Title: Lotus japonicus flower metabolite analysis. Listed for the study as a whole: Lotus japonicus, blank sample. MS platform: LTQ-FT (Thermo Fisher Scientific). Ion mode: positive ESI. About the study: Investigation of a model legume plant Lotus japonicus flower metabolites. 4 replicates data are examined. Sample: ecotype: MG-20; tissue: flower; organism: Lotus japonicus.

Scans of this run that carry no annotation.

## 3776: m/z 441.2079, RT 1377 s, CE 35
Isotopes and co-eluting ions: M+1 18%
(145.142,16)
(163.079,32)
(262.111,75)
(271.081,15)
(288.845,36)
(324.893,999)
(423.171,35)
(423.952,241)

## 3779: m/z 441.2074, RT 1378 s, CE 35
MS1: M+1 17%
(145.046,14)
(163.014,42)
(262.036,85)
(270.949,16)
(288.975,36)
(324.885,999)
(423.353,75)
(424.028,193)

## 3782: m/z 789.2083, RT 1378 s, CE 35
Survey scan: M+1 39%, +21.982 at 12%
(303.113,509)
(465.011,999)
(626.964,558)

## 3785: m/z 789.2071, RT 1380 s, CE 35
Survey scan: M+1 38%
(303.129,494)
(447.114,11)
(465.021,999)
(626.996,573)

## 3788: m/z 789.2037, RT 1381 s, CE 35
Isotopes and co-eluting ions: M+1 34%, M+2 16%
(303.062,572)
(447.096,12)
(465.024,999)
(466.041,11)
(626.925,577)
(627.916,11)

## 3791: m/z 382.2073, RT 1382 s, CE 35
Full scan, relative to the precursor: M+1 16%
(185.185,61)
(203.037,999)

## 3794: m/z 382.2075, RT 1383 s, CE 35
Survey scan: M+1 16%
(167.081,11)
(185.205,51)
(203.074,999)
(364.141,49)
(364.835,292)

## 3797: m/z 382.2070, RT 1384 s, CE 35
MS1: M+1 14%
(167.032,17)
(185.226,56)
(203.023,999)
(364.163,72)
(364.783,290)

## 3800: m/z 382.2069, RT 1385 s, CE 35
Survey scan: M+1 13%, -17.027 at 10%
(167.113,11)
(203.037,999)
(364.018,37)
(364.758,279)

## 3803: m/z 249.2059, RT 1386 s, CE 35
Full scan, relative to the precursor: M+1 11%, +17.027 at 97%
(101.025,39)
(114.938,354)
(115.957,14)
(116.981,141)
(133.104,12)
(173.014,999)
(173.993,43)
(175.031,66)
(231.086,54)

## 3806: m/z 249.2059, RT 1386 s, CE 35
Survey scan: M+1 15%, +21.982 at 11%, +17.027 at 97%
(101.046,61)
(114.985,321)
(117.088,113)
(133.070,18)
(135.074,14)
(173.067,999)
(174.060,46)
(175.084,59)
(193.159,10)
(230.988,55)

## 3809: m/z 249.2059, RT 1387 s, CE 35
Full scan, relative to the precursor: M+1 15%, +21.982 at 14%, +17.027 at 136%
(100.971,54)
(114.990,334)
(117.096,98)
(133.049,12)
(173.033,999)
(174.081,43)
(175.042,77)
(191.090,13)
(230.998,55)

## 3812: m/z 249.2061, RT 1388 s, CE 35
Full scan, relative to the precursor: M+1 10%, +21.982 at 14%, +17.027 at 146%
(100.921,70)
(114.978,329)
(117.109,133)
(133.015,20)
(173.016,999)
(174.121,37)
(175.025,62)
(230.991,62)

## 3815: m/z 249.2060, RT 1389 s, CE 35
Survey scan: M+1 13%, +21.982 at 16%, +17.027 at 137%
(100.927,58)
(114.979,339)
(117.039,118)
(133.021,16)
(135.039,14)
(172.994,999)
(174.084,43)
(175.090,52)
(191.063,15)
(231.134,47)

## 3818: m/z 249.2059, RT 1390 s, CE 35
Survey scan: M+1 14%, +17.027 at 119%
(100.967,59)
(114.987,319)
(116.107,21)
(117.010,114)
(173.011,999)
(173.956,42)
(175.040,77)
(230.987,60)

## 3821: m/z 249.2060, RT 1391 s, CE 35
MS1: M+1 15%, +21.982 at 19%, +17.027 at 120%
(101.024,59)
(114.964,318)
(116.042,20)
(117.011,137)
(133.096,18)
(173.027,999)
(174.184,53)
(175.091,79)
(190.978,17)
(231.234,46)

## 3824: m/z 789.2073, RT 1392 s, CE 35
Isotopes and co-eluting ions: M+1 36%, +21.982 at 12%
(303.074,538)
(464.988,999)
(624.981,19)
(626.909,416)

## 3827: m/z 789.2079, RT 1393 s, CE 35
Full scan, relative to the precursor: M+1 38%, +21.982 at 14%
(303.127,505)
(465.046,999)
(625.174,18)
(626.922,377)

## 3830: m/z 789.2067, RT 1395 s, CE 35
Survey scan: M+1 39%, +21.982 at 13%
(303.104,505)
(465.030,999)
(625.094,13)
(626.880,384)

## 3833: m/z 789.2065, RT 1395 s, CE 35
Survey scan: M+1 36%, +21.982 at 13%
(303.127,486)
(345.129,11)
(465.046,999)
(626.934,375)

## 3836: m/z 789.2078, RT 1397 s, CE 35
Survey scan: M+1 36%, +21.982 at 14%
(303.100,551)
(465.011,999)
(625.080,17)
(626.909,379)

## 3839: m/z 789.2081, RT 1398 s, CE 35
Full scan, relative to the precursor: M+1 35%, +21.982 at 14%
(303.154,505)
(465.076,999)
(625.120,14)
(626.912,403)

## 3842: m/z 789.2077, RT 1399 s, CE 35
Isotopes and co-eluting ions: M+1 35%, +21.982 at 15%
(303.139,521)
(465.024,999)
(625.184,13)
(627.005,414)

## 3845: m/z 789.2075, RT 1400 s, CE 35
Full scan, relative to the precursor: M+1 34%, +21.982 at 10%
(303.100,543)
(465.111,999)
(625.055,20)
(626.925,400)

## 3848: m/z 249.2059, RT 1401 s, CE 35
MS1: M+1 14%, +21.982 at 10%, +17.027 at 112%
(101.084,49)
(114.961,267)
(117.051,115)
(173.023,999)
(174.011,61)
(175.072,57)
(230.996,42)

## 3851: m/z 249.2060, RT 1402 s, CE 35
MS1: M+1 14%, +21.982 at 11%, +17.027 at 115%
(101.052,50)
(115.020,297)
(117.078,112)
(133.021,19)
(173.023,999)
(173.984,44)
(174.904,51)
(230.995,40)

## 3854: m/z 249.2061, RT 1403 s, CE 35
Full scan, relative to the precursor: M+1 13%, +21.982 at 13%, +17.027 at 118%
(101.026,54)
(114.936,326)
(117.076,113)
(132.854,10)
(173.005,999)
(174.194,39)
(175.129,58)
(230.967,56)

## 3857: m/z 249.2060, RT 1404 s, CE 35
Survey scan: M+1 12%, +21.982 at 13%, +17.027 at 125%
(101.109,68)
(114.947,366)
(115.954,14)
(116.935,97)
(133.041,17)
(159.121,11)
(172.990,999)
(173.995,59)
(174.961,56)
(191.133,10)
(231.059,58)

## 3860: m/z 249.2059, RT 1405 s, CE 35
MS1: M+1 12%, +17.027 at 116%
(101.061,54)
(115.079,359)
(117.007,125)
(133.026,14)
(159.168,11)
(172.995,999)
(174.132,49)
(175.080,68)
(191.047,11)
(231.104,30)

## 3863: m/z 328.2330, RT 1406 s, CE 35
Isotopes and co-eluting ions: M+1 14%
(283.157,999)
(284.184,116)

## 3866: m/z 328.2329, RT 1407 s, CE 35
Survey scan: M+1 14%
(283.128,999)
(284.099,114)

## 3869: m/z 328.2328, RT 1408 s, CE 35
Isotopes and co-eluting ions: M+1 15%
(283.119,999)
(284.177,124)

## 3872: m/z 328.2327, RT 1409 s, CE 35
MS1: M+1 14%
(283.090,999)
(284.185,120)

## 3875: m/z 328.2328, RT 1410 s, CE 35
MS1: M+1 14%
(283.124,999)
(284.160,118)

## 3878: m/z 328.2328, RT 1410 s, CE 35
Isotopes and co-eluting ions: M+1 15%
(177.197,10)
(283.109,999)
(284.178,109)

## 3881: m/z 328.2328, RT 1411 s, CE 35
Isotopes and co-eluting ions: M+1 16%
(283.145,999)
(284.140,92)

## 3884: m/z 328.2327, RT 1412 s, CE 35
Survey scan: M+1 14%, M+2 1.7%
(283.093,999)
(284.129,121)

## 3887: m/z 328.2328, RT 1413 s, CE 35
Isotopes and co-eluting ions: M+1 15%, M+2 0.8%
(283.113,999)
(284.191,127)

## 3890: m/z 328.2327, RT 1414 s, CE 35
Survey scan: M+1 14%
(283.190,999)
(284.171,105)

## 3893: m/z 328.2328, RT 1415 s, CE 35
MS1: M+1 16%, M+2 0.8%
(283.161,999)
(284.239,109)

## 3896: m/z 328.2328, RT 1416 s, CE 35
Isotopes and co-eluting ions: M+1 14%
(283.083,999)
(284.095,119)

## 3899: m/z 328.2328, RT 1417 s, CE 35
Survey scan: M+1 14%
(283.111,999)
(284.202,123)

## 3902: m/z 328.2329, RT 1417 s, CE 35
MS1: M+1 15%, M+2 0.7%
(283.142,999)
(284.283,114)

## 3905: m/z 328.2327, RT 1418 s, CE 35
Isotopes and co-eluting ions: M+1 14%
(283.103,999)
(284.106,119)

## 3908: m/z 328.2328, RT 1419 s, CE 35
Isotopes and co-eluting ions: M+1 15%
(283.126,999)
(284.097,106)

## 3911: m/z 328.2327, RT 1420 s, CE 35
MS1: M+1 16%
(283.176,999)
(284.219,101)

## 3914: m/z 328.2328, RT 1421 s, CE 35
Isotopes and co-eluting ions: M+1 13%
(283.175,999)
(284.285,113)

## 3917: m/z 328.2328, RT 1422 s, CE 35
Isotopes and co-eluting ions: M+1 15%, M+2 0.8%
(283.183,999)
(284.256,109)

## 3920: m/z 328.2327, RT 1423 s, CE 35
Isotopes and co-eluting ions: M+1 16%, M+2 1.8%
(283.133,999)
(284.205,115)

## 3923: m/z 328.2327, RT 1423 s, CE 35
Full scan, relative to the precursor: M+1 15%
(283.107,999)
(284.117,115)

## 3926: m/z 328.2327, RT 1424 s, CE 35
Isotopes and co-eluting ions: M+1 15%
(283.132,999)
(284.109,127)
